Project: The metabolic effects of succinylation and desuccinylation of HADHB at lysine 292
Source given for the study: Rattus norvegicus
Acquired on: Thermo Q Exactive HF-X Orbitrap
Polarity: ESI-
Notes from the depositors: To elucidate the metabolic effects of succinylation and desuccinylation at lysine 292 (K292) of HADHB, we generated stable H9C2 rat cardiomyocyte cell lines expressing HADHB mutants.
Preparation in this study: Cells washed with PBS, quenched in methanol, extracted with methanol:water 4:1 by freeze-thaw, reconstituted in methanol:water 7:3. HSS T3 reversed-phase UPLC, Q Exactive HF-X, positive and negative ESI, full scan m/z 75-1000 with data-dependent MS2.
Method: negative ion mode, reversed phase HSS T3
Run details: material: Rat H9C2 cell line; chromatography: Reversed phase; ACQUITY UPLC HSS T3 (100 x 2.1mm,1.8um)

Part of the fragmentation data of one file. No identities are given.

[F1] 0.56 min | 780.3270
peak_mz;intensity
278.9916;54.9
301.0051;100.0
326.9775;56.8
395.0664;60.8
456.1682;61.1

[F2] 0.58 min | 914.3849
peak_mz;intensity
71.0125;25.7
128.0346;54.2
131.0335;32.6
140.0000;29.0
146.0449;58.4
168.1807;29.8
181.0976;49.8
195.1135;26.8
225.0889;70.0
248.1431;32.1
301.0219;75.1
329.3836;29.5
341.9917;29.0
354.1330;100.0
591.8583;29.0
598.9548;30.5
629.5535;28.4
844.6062;36.5

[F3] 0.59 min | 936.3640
peak_mz;intensity
130.8662;26.8
168.0262;56.5
265.0818;46.0
301.0219;100.0
812.5818;30.2
858.0723;30.8

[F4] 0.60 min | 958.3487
peak_mz;intensity
114.9755;30.2
141.0155;100.0
158.9466;32.6
176.2272;31.5
220.9136;83.9
301.0051;99.8
303.8450;35.7
313.2400;36.7
434.2621;33.8
517.0592;37.5
637.1853;44.8

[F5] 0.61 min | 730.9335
peak_mz;intensity
59.0127;39.4
75.0074;7.7
141.0155;100.0
142.0184;3.4
157.0110;8.7
223.0186;7.6
304.9398;3.2
305.0246;2.4
386.9409;2.3

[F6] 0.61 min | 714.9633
peak_mz;intensity
59.0127;37.1
141.0155;100.0
142.0187;2.5
223.0185;7.8
305.0246;2.8

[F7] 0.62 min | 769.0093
peak_mz;intensity
59.0127;83.8
72.9918;31.6
75.8912;10.7
99.0047;12.9
127.0005;16.2
141.0159;100.0
142.1004;11.7
154.9947;31.3
194.9877;12.0
246.9806;24.0
276.9913;16.2
301.0331;30.2
358.9901;13.6

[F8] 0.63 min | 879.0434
peak_mz;intensity
141.0155;100.0
142.0188;2.3
223.0184;11.7
305.0251;7.5

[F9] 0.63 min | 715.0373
peak_mz;intensity
59.0127;34.6
141.0154;100.0
142.0186;2.2
223.0183;7.3
305.0242;2.5

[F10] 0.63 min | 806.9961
peak_mz;intensity
59.0127;69.8
141.0156;100.0
142.0186;4.6
188.9858;6.3
223.0188;5.5
232.9759;54.7
233.9794;2.3
301.0107;5.5
305.0197;2.1
314.9791;2.3

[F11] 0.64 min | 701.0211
peak_mz;intensity
59.0127;36.9
127.0005;51.6
127.9953;5.1
141.0155;100.0
142.0186;2.5
209.0020;5.2
223.0185;6.6
291.0065;3.0
301.0051;2.0
305.0196;2.4

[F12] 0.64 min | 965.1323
peak_mz;intensity
116.9718;3.0
141.0155;100.0
142.0192;4.8
143.0201;3.5
143.9902;3.1
145.0965;39.6
223.0187;9.6
227.0995;38.9
228.1025;2.2
305.0192;6.2
309.1026;3.6
